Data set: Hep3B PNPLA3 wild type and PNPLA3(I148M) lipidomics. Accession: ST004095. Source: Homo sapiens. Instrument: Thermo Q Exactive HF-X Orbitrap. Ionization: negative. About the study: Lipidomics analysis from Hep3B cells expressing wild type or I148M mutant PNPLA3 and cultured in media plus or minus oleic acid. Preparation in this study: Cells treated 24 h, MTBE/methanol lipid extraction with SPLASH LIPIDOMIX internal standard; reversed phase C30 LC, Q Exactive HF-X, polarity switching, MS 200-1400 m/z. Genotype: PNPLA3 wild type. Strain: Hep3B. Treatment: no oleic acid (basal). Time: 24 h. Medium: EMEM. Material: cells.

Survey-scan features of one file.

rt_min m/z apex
14.49 850.601 7.9e4
14.49 991.634 6.6e4
14.49 440.419 4.9e4
14.50 902.601 2.9e5
14.50 891.598 1.6e5
14.50 1148.770 1.2e5
14.50 946.587 1.1e5
14.50 824.581 7.6e4
14.50 248.953 5.9e4
14.52 832.701 2.1e5
14.52 963.568 1.4e5
14.52 1622.219 1.1e5
14.52 1262.758 7.8e4
14.52 699.497 6.3e4
14.52 1097.860 5.9e4
14.54 1030.553 1.3e5
14.54 1689.206 7.8e4
14.54 1014.576 7.1e4
14.54 582.530 5.2e4
14.55 890.594 2.6e5
14.55 1095.853 2.1e5
14.55 244.985 1.4e5
14.55 756.579 1.0e5
14.55 207.088 7.4e4
14.55 645.150 4.8e4
14.56 846.600 2.7e5
14.56 688.589 2.3e5
14.56 1036.569 1.4e5
14.56 845.608 5.7e4
14.56 910.645 5.3e4
14.56 984.556 5.2e4
14.56 1105.560 4.3e4
14.58 777.634 1.9e5
14.58 611.563 9.6e4
14.58 1098.539 7.7e4
14.58 1059.621 4.4e4
14.58 906.546 4.1e4
14.58 992.636 3.9e4
14.59 1452.895 1.6e5
14.59 764.559 1.2e5
14.59 876.583 5.3e4
14.59 1178.780 3.9e4
14.61 708.615 6.7e4
14.61 840.573 5.9e4
14.61 715.613 5.3e4
14.62 1104.555 8.0e4
14.62 666.510 6.7e4
14.62 803.563 6.5e4
14.62 1617.251 5.1e4
14.62 918.643 4.4e4
14.62 217.071 3.9e4
14.64 852.658 1.6e5
14.64 892.606 1.3e5
14.64 924.528 5.7e4
14.65 862.559 3.1e5
14.65 894.629 2.0e5
14.65 1164.762 1.6e5
14.65 811.582 1.1e5
14.65 965.620 9.0e4
14.65 718.562 6.9e4
14.65 780.637 6.2e4
14.65 650.573 5.7e4
14.65 645.449 4.7e4
14.67 769.622 2.4e5
14.67 736.574 1.2e5
14.67 778.636 9.8e4
14.67 930.546 8.5e4
14.67 668.584 6.9e4
14.67 239.059 4.7e4
14.68 1423.828 1.0e5
14.68 223.028 5.6e4
14.68 723.498 4.8e4
14.68 744.599 4.7e4
14.68 530.310 4.0e4
14.70 1321.327 9.1e4
14.70 959.602 6.9e4
14.70 1397.854 6.6e4
14.70 1033.608 5.3e4
14.71 842.592 3.7e5
14.71 1508.920 7.2e4
14.71 943.625 5.9e4
14.71 1317.804 4.6e4
14.71 1076.889 4.1e4
14.73 1169.761 7.9e4
14.73 1389.314 6.6e4
14.73 966.623 6.1e4
14.73 629.443 4.4e4
14.74 1032.721 2.2e5
14.76 882.624 3.0e5
14.76 624.557 2.6e5
14.76 680.545 1.3e5
14.76 1135.720 7.5e4
14.77 692.545 2.7e5
14.77 1305.841 2.2e5
14.77 732.555 1.3e5
14.77 612.557 1.2e5
14.79 884.638 2.4e5
14.79 300.096 1.1e5
14.79 876.625 8.0e4
14.79 886.645 4.8e4
